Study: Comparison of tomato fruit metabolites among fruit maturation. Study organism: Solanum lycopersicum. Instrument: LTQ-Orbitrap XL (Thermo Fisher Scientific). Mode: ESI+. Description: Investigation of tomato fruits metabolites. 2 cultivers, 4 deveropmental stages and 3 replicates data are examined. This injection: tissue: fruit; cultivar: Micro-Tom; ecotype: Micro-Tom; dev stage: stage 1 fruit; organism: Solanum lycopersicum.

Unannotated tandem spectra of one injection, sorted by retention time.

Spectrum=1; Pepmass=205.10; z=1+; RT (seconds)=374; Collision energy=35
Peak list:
187.81 Th / 1
204.70 Th / 100
$$$$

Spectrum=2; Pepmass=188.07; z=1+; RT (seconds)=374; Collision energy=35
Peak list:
187.72 Th / 100
$$$$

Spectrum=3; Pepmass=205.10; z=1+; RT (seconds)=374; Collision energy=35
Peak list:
187.80 Th / 9
188.80 Th / 100
$$$$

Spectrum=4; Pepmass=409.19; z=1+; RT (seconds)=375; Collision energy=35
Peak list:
187.73 Th / 6
204.70 Th / 100
$$$$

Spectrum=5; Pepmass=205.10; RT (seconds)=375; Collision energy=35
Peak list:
187.84 Th / 100
$$$$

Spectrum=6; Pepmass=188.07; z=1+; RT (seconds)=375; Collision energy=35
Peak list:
187.68 Th / 100
$$$$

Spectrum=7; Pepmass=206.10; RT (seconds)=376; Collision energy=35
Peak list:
188.78 Th / 100
$$$$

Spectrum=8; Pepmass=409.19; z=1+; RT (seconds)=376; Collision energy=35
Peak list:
187.85 Th / 7
204.66 Th / 100
408.84 Th / 1
$$$$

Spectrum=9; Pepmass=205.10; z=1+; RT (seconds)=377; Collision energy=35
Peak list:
204.72 Th / 100
$$$$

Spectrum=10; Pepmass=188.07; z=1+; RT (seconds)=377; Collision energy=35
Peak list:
170.91 Th / 1
187.72 Th / 100
$$$$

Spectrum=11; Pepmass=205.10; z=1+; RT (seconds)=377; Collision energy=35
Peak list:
188.77 Th / 100
$$$$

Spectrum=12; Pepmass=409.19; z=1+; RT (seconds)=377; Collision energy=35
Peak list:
187.74 Th / 7
204.73 Th / 100
$$$$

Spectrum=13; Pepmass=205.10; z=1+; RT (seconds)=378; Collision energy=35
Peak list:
187.81 Th / 100
$$$$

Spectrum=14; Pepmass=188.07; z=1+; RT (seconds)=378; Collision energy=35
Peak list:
187.69 Th / 100
$$$$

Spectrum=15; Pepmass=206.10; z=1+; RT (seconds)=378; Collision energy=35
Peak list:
205.67 Th / 100
$$$$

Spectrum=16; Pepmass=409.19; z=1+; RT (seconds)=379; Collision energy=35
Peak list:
187.70 Th / 6
204.71 Th / 100
$$$$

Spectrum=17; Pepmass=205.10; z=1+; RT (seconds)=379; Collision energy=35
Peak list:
187.87 Th / 1
204.71 Th / 100
$$$$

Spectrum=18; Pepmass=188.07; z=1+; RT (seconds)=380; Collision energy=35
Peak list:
187.77 Th / 100
$$$$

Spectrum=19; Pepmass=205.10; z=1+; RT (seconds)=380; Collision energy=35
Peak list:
188.78 Th / 100
$$$$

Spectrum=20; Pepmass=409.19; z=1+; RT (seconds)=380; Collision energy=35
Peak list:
187.70 Th / 6
204.74 Th / 100
$$$$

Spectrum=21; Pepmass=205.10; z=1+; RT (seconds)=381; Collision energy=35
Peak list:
204.74 Th / 100
$$$$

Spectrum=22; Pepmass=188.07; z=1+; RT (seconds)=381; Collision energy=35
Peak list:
187.70 Th / 100
$$$$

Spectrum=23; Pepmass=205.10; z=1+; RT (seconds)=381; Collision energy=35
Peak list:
188.84 Th / 100
$$$$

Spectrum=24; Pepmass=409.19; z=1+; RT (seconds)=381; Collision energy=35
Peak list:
187.80 Th / 8
204.69 Th / 100
408.85 Th / 2
$$$$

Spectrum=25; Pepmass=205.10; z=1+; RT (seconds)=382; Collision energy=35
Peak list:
187.88 Th / 100
$$$$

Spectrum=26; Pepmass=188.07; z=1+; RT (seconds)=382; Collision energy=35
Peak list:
187.80 Th / 100
$$$$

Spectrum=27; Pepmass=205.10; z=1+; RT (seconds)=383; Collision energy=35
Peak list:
188.89 Th / 100
$$$$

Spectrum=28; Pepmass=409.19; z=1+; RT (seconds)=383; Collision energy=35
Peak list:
187.83 Th / 7
204.69 Th / 100
390.74 Th / 1
408.84 Th / 3
$$$$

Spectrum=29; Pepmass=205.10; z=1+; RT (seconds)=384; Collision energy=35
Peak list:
187.79 Th / 1
204.71 Th / 100
$$$$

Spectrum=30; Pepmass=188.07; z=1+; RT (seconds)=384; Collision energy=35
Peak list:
170.84 Th / 1
187.69 Th / 100
$$$$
